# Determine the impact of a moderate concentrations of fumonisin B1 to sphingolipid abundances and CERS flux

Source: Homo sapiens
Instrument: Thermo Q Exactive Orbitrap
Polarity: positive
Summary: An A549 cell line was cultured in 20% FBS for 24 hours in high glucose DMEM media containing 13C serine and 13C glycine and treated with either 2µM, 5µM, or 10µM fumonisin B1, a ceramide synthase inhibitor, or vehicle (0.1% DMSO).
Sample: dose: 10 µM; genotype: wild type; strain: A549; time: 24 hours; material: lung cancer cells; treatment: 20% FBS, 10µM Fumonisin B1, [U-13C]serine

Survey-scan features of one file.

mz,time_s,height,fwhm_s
759.337,691,1.7e6,6
831.586,691,1.1e6,4
1488.601,691,5.9e5,3
371.315,691,5.2e5,13
806.343,691,8.3e5,3
578.522,691,4.3e5,5
778.574,691,3.6e5,5
1448.069,692,1.7e6,5
1263.830,692,1.6e6,5
816.574,692,9.8e5,10
1612.135,692,6.3e5,4
844.526,692,4.6e5,4
768.268,692,1.2e6,4
522.597,692,8.1e5,7
834.220,692,6.9e5,6
1135.837,692,5.2e5,2
1586.118,693,5.6e5,6
762.580,693,1.8e6,8
1578.147,693,3.9e5,3
1470.911,694,6.5e5,4
619.566,694,6.2e5,10
1472.912,694,6.1e5,4
880.589,694,4.8e5,8
663.417,694,1.7e6,4
586.438,694,1.4e6,4
624.506,694,1.4e6,4
1562.113,694,1.1e6,5
821.528,694,9.3e5,5
786.503,694,7.8e5,5
1172.844,694,5.7e5,3
1546.081,695,1.1e6,4
466.535,695,7.2e5,5
698.265,695,7.0e5,5
773.354,695,6.1e5,6
738.505,695,1.3e6,8
1472.068,695,6.6e5,9
1448.109,695,5.8e5,5
364.261,695,3.8e5,4
820.525,696,1.6e6,6
1454.060,696,1.1e6,5
752.560,696,1.1e6,6
1341.592,696,8.1e5,3
733.613,696,5.8e5,4
744.494,696,1.6e6,6
683.294,696,1.4e6,4
1319.610,696,1.4e6,3
757.331,696,1.1e6,4
1458.044,696,1.1e6,4
731.425,696,1.1e6,6
1482.043,696,9.6e5,6
509.504,696,7.1e5,5
748.451,696,4.5e5,4
1441.041,696,2.8e5,3
1614.148,697,1.6e6,6
805.323,697,1.4e6,3
1462.027,697,1.0e6,4
1473.072,697,6.6e5,6
788.557,697,6.2e5,5
1438.028,697,5.7e5,4
1481.038,697,5.5e5,3
1520.066,697,5.0e5,2
794.263,698,3.0e5,4
1450.122,698,1.4e6,4
842.304,698,1.3e6,4
859.332,698,8.8e5,7
663.454,698,8.6e5,10
810.279,698,7.5e5,3
1468.074,698,5.8e5,8
837.604,698,4.8e5,3
648.497,698,4.6e5,3
577.509,698,4.0e5,8
503.431,698,3.7e5,12
714.541,699,1.6e6,4
1602.144,699,5.5e5,4
934.639,699,1.8e6,6
1548.099,699,1.2e6,5
1487.089,699,8.9e5,5
1572.099,699,6.1e5,5
760.302,699,5.5e5,3
939.594,699,4.5e5,3
1578.143,700,1.1e6,7
754.575,700,1.1e6,6
1072.309,700,1.1e6,5
917.612,700,9.6e5,4
1469.079,700,7.2e5,4
903.821,700,5.9e5,11
814.527,700,5.5e5,5
1438.122,700,4.5e5,4
1471.939,700,4.4e5,5
907.612,700,3.5e5,4
846.541,700,1.2e6,7
1640.164,700,1.1e6,4
1530.090,700,6.9e5,6
1454.910,700,6.2e5,4
1462.084,700,6.0e5,6
1456.918,700,5.5e5,3
649.519,701,1.6e6,4
730.574,701,9.8e5,7
812.521,701,7.0e5,3
1508.149,701,4.0e5,5
